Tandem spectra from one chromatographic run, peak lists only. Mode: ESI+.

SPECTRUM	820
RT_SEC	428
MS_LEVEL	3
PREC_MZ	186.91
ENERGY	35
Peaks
(145.9702,1000)
(142.8842,382)
(114.8966,328)
(124.8250,311)
(96.8277,149)
(163.8486,52)
(136.0155,22)

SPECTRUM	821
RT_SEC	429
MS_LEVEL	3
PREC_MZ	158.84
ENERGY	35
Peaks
(96.9053,1000)
(114.8558,315)
(117.9977,137)
(128.9992,58)
(131.0111,27)

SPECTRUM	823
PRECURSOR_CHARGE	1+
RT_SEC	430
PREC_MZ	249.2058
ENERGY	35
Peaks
(172.9415,1000)
(231.1390,139)
(116.9889,92)
(100.8627,80)
(206.8317,47)
(174.8179,44)
(191.2451,37)
(202.9475,24)

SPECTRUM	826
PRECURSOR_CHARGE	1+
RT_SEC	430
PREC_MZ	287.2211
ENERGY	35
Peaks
(243.0312,1000)
(233.1446,983)
(245.8170,681)
(186.9561,503)
(189.1745,433)
(224.8385,326)

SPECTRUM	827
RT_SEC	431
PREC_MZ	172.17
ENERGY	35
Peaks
(153.9061,1000)
(86.0230,258)
(150.8751,223)
(88.8649,123)
(126.0601,78)

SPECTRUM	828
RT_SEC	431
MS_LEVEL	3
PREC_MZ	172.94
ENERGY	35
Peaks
(114.8995,1000)
(116.9746,884)
(58.9885,537)
(50.8755,135)
(97.0404,128)

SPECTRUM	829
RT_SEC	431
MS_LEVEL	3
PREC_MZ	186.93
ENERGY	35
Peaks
(145.8901,1000)
(124.8819,426)
(142.8909,345)
(114.8694,293)
(164.0233,138)
(96.8005,120)
(137.8134,51)
(159.0113,34)
(169.0402,23)

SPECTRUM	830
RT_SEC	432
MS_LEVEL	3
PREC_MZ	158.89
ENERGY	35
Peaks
(96.8207,1000)
(114.9425,292)
(117.8729,81)
(81.0933,25)

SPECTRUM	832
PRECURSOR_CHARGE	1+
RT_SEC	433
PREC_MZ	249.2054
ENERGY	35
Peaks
(172.9511,1000)
(116.8816,97)
(230.9266,92)
(175.0257,57)

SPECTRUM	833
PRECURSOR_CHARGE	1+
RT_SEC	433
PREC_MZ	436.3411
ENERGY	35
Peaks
(391.0036,1000)
(395.1012,172)
(391.8634,44)
(354.9409,26)
(373.1290,21)

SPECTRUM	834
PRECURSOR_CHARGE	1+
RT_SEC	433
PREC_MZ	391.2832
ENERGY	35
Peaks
(166.8277,1000)
(149.9148,690)
(280.1060,654)
(279.1448,570)
(378.0838,338)
(149.0360,221)
(350.8820,202)

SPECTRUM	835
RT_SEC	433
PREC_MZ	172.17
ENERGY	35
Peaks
(130.9121,1000)
(153.9841,141)
(151.0065,75)
(129.8891,64)
(125.9127,53)
(112.9340,40)
(155.1776,32)
(148.8263,24)
(143.9781,22)

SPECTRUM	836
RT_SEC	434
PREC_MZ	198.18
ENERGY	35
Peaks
(156.9173,1000)
(180.1979,770)
(96.9185,744)
(82.9713,487)
(92.9663,453)
(95.0259,245)
(106.9756,237)
(125.0966,211)
(110.9667,204)
(141.9254,151)
(135.0108,149)
(85.9097,149)
(123.0199,146)
(163.0660,144)
(120.9641,143)
(79.0837,134)
(99.9329,131)
(128.0964,130)
(109.9635,123)
(72.0933,122)
(113.9209,98)
(181.0413,71)
(68.9433,54)
(70.8839,41)
(57.8934,32)
(179.0917,31)
(98.8984,29)
(140.0456,27)

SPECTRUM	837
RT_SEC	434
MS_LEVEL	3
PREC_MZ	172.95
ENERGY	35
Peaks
(116.9052,1000)
(114.8674,273)
(58.7509,180)

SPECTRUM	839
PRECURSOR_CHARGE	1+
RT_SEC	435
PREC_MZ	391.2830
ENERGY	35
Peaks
(149.0830,1000)
(280.0560,610)
(279.1644,493)
(166.8824,409)
(149.9561,313)
(375.4211,113)
(330.0585,111)
(261.1301,76)
(311.8874,73)
(296.3351,62)
(350.7478,59)
(374.4605,48)
(260.1409,41)
(168.0508,40)
(334.1187,37)
(356.3269,28)
(301.1974,20)

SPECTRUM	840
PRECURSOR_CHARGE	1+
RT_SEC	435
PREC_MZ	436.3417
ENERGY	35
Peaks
(390.9650,1000)
(149.0754,33)

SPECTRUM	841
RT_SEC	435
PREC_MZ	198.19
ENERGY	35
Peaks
(180.0746,1000)
(97.0282,999)
(92.9979,995)
(128.0273,858)
(68.9306,748)
(121.0755,628)
(107.0452,584)
(80.9478,480)
(82.9341,475)
(163.0141,406)
(99.9947,372)
(94.9147,363)
(85.8707,213)
(141.9599,183)
(151.9503,176)
(135.1153,150)
(181.1384,144)
(139.9323,137)
(71.9860,131)
(70.8918,113)
(126.1513,108)
(114.0749,102)
(85.0607,83)
(123.0084,73)
(109.0993,69)
(113.0182,66)
(170.2172,44)
(161.9831,36)

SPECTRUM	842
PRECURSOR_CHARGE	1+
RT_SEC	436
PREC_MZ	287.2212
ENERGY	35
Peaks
(269.1050,1000)
(223.0629,351)
(158.9552,235)
(224.8646,228)
(269.8283,139)
(151.0062,92)
(219.0584,87)
(245.9724,83)
(199.1539,48)

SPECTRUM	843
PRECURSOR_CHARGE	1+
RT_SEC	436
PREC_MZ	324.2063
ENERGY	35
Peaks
(269.1234,1000)
(268.1407,350)
(288.8430,121)
(270.7504,32)

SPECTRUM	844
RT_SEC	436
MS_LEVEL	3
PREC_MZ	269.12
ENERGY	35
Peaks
(213.1292,1000)
(212.1486,372)
(253.4010,81)
(252.7635,54)

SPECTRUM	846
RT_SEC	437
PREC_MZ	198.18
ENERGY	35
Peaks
(156.9394,1000)
(96.9038,779)
(179.9668,754)
(83.0355,519)
(106.9753,519)
(110.9776,470)
(120.9599,440)
(68.9872,415)
(93.0859,372)
(94.9016,360)
(127.9746,354)
(99.9028,317)
(80.9284,249)
(138.8326,166)
(125.0714,161)
(113.9523,148)
(141.9971,138)
(85.8636,109)
(123.0403,107)
(169.9477,103)
(181.1327,100)
(108.9676,81)
(112.0705,80)
(144.9061,76)
(91.0545,50)
(123.9339,49)
(72.0305,49)
(109.9720,49)
(136.0741,44)
(176.8043,42)
(57.9171,37)
(137.0480,34)
(152.1338,30)
(83.9369,29)
(84.9294,23)
(69.9003,21)

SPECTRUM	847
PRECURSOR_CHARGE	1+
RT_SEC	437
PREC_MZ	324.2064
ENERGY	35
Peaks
(269.1593,1000)
(268.1710,292)
(289.0343,152)
(270.8922,31)
(253.1177,27)
(280.7641,22)
(258.7998,22)
(307.3418,21)
(213.1841,20)

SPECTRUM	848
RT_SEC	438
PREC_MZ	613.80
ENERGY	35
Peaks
(594.3957,1000)
(593.4804,351)
(520.3647,134)

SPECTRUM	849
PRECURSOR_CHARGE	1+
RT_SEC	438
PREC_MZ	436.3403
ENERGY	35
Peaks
(391.0175,1000)
(149.0536,43)
(395.0328,43)
(381.3300,41)
(333.9361,32)
(251.1252,28)
(418.8589,27)
(318.7701,26)
(363.6602,24)
(279.2045,20)

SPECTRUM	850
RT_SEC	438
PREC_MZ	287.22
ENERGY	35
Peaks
(268.9501,1000)
(225.0633,721)
(270.0892,646)
(199.1706,447)
(191.0041,239)
(124.9320,233)
(245.7337,175)
(201.9588,155)
(123.0297,144)
(134.9263,101)
(142.9222,101)
(259.0956,99)
(244.9934,98)
(161.0491,96)
(231.0625,72)
(99.1128,61)
(256.8853,55)

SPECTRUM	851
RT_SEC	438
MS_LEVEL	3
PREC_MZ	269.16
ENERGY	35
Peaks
(213.1550,1000)
(212.2852,389)
(253.1582,84)
(185.2334,21)

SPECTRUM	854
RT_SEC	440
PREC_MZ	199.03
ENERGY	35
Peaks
(157.9367,1000)
(181.1276,271)
(110.9201,185)
(112.1356,98)
(83.0295,89)
(127.8845,76)
(92.8890,70)
(134.9958,67)
(163.1433,65)
(97.1184,63)
(108.8757,62)
(106.8881,56)
(120.9767,55)
(83.8994,39)
(123.9888,29)
(67.0637,27)
(180.2106,25)
(152.9732,24)
(122.8552,21)

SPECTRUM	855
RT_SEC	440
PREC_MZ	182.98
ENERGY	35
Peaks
(164.9975,1000)
(159.8118,606)
(104.9328,470)
(137.0061,441)
(123.0726,240)
(162.1085,157)
(155.0011,69)
(154.1335,50)
(146.9722,48)
(125.0972,43)
(95.0171,33)
(110.8934,33)

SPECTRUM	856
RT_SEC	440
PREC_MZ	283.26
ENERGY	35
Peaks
(265.1788,1000)
(247.2581,417)
(266.0391,121)
(241.8311,110)
(184.8687,70)
(236.8887,64)
(150.8199,57)
(177.0688,53)
(114.9776,48)
(163.1375,47)
(201.1840,43)
(251.0691,41)
(223.2582,30)
(133.1702,27)
(241.1708,26)

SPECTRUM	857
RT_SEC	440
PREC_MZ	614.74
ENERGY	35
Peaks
(595.4807,1000)

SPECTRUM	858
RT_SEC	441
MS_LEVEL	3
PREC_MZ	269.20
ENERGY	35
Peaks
(213.0888,1000)
(212.1340,284)
(253.2028,51)
(185.3255,24)

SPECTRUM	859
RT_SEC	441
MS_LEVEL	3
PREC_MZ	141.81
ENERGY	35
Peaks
(97.8002,1000)
(113.8786,45)

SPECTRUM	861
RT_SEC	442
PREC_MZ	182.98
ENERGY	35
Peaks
(141.8915,1000)
(165.0414,21)

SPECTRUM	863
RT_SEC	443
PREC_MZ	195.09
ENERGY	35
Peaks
(137.9877,1000)
(133.0736,131)
(166.9349,109)
(177.1736,86)
(88.9793,74)
(153.9547,71)
(180.1959,70)
(150.9692,52)
(162.7979,38)
(127.0506,23)

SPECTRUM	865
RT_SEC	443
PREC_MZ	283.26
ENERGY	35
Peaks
(265.1530,1000)
(242.0787,282)
(247.1686,251)
(148.9872,188)
(241.2558,144)
(177.0392,138)
(135.1583,125)
(237.0943,104)
(222.8295,77)
(136.9008,77)
(169.0552,73)
(94.9700,68)
(121.0799,54)
(205.0446,51)
(163.1302,50)
(195.1821,42)
(191.2420,39)
(179.1510,34)
(185.1835,31)
(107.0433,30)
(209.1599,29)
(159.1099,25)
(265.9305,22)
(186.9467,22)
(222.0118,21)
(128.9403,20)
(99.1105,20)
(164.9342,20)
(180.1116,20)
(239.9306,20)

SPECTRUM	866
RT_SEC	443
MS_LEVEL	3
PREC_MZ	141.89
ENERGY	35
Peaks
(97.9520,1000)
(113.8831,39)

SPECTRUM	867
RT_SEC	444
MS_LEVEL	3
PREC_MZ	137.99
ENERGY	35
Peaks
(110.0419,1000)
(68.9913,316)
(108.9335,146)

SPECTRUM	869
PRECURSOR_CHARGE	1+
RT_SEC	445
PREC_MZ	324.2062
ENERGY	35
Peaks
(268.1476,1000)
(212.0507,23)

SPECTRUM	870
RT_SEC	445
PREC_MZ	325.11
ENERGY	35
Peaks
(269.2198,1000)
(268.1890,564)
(288.7618,120)
(259.1132,39)
(212.2146,34)
(307.2446,26)

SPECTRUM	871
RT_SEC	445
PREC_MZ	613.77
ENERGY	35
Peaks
(355.1588,1000)
(579.3249,663)
(504.9973,587)
(554.6773,501)
(482.2476,448)
(507.2617,414)
(504.1953,332)

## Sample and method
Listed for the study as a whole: food metagenome, blank sample
Mass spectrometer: LTQ-FT (Thermo Fisher Scientific)
Sample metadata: food: Liquid milk; organism: food metagenome
Project: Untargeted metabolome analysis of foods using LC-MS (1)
